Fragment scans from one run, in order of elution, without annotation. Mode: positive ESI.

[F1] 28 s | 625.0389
tall (above 20% of base peak) | 622.029
medium (5-20%) | 477.990,540.007,623.032

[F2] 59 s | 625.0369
tall (above 20% of base peak) | 622.029
medium (5-20%) | 540.007,623.032
short (below 5%) | 477.988,558.017

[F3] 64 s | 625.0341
tall (above 20% of base peak) | 622.029
medium (5-20%) | 540.007,623.031
short (below 5%) | 477.989,558.016

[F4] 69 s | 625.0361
tall (above 20% of base peak) | 622.029
medium (5-20%) | 540.006,623.032
short (below 5%) | 477.989

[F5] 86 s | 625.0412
tall (above 20% of base peak) | 622.029
medium (5-20%) | 540.007,623.033
short (below 5%) | 477.990

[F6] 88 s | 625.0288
tall (above 20% of base peak) | 622.029
medium (5-20%) | 540.007,623.031
short (below 5%) | 477.990

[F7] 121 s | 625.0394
tall (above 20% of base peak) | 622.029
medium (5-20%) | 540.007,623.032
short (below 5%) | 477.990,558.018

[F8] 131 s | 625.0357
tall (above 20% of base peak) | 622.029
medium (5-20%) | 540.005,623.032
short (below 5%) | 477.990

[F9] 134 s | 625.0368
tall (above 20% of base peak) | 622.028
medium (5-20%) | 477.989,540.006,623.032

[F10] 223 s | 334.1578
tall (above 20% of base peak) | 164.041,165.048,317.129,334.155
medium (5-20%) | 163.033,166.048,316.148,318.134
short (below 5%) | 299.120

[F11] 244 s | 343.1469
tall (above 20% of base peak) | 133.064,165.048,325.134
medium (5-20%) | 105.072,134.072,162.103,166.044
short (below 5%) | 131.003

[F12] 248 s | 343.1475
tall (above 20% of base peak) | 165.048
medium (5-20%) | 133.065,134.069,159.082,161.097,162.104,163.032,163.108,166.050,167.045,179.104,325.131

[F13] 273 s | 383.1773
tall (above 20% of base peak) | 165.047,173.095,201.126
medium (5-20%) | 145.066,166.050,167.046
short (below 5%) | 202.131

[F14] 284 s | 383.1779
tall (above 20% of base peak) | 165.048,201.127
medium (5-20%) | 145.066,166.051,173.096,202.130
short (below 5%) | 167.044,174.101

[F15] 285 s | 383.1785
tall (above 20% of base peak) | 165.048,173.095,201.127
medium (5-20%) | 145.065,166.051,167.044,202.131

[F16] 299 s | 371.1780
tall (above 20% of base peak) | 165.047
medium (5-20%) | 132.067,133.065,157.016,166.051
short (below 5%) | 107.050,207.138,213.039,302.161,313.159

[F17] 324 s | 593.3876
tall (above 20% of base peak) | 593.386
short (below 5%) | 165.095,175.025,263.168,407.203,409.268

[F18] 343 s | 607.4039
tall (above 20% of base peak) | 607.404
short (below 5%) | 165.054,223.030

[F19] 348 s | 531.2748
tall (above 20% of base peak) | 119.086
medium (5-20%) | 120.088,133.065,263.127
short (below 5%) | 135.081

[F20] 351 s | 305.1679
tall (above 20% of base peak) | 164.040,165.048,305.166
medium (5-20%) | 166.046,167.044
short (below 5%) | 132.070,163.033

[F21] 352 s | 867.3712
tall (above 20% of base peak) | 437.193,453.166,454.173
medium (5-20%) | 438.195,455.231
short (below 5%) | 209.080,455.172,457.194

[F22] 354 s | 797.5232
tall (above 20% of base peak) | 437.192,438.197,797.520
medium (5-20%) | 383.161,385.184,439.202
short (below 5%) | 179.068,453.166

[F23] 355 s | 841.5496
tall (above 20% of base peak) | 437.195,841.551
medium (5-20%) | 237.112,438.206
short (below 5%) | 415.206,427.234,439.193

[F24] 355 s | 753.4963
tall (above 20% of base peak) | 437.195,438.198,753.494
short (below 5%) | 341.154,343.174,439.203,453.171

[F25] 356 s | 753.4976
tall (above 20% of base peak) | 437.195,753.497
medium (5-20%) | 438.194
short (below 5%) | 341.155,439.201,453.178,751.461

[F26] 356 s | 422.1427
tall (above 20% of base peak) | 235.111,290.074,291.079,422.143
medium (5-20%) | 133.075,165.047,236.118,237.110,261.107,262.123,263.126,292.080,293.088

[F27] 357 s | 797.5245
tall (above 20% of base peak) | 437.194,797.521
medium (5-20%) | 137.058,438.199
short (below 5%) | 209.109,221.122,381.204,383.168,383.203,385.184

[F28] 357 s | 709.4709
tall (above 20% of base peak) | 437.192,709.471
medium (5-20%) | 438.194
short (below 5%) | 153.051,293.141,295.152

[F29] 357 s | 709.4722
tall (above 20% of base peak) | 709.472
medium (5-20%) | 437.192
short (below 5%) | 295.151,438.197,439.195,624.996

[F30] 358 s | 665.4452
tall (above 20% of base peak) | 665.444
medium (5-20%) | 437.195
short (below 5%) | 438.191

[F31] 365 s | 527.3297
tall (above 20% of base peak) | 527.331
medium (5-20%) | 89.060,133.084,137.056,181.081,251.125,369.193
short (below 5%) | 101.096,209.120,215.099,325.160,525.301

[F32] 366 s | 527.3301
tall (above 20% of base peak) | 527.329
medium (5-20%) | 123.040,335.097,524.316,525.328
short (below 5%) | 121.063,149.094,279.041

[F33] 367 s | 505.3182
tall (above 20% of base peak) | 505.320
medium (5-20%) | 89.059,90.068,153.022,165.052,502.798,503.319

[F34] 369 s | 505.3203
tall (above 20% of base peak) | 505.316
medium (5-20%) | 157.018,179.028,260.997
short (below 5%) | 133.091

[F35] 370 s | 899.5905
tall (above 20% of base peak) | 899.588
short (below 5%) | 295.115

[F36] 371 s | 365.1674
tall (above 20% of base peak) | 165.048,173.098,201.127
medium (5-20%) | 145.065,158.072,166.052,202.132
short (below 5%) | 167.043,363.169

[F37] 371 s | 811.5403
tall (above 20% of base peak) | 811.539
short (below 5%) | 123.081

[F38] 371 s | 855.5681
tall (above 20% of base peak) | 855.567
short (below 5%) | 95.085,237.107

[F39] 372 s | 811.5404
tall (above 20% of base peak) | 811.537
short (below 5%) | 193.081,197.073

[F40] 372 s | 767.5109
tall (above 20% of base peak) | 767.513

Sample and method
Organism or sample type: Ceratotherium simum simum
Instrument: maXis
Preparation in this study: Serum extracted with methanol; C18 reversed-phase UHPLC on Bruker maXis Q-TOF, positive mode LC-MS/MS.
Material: serum
Treatment: undigested
Extract: methanol
Data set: SD Zoo - Rhino serum - 2020
Keywords: Rhino, serum metabolome
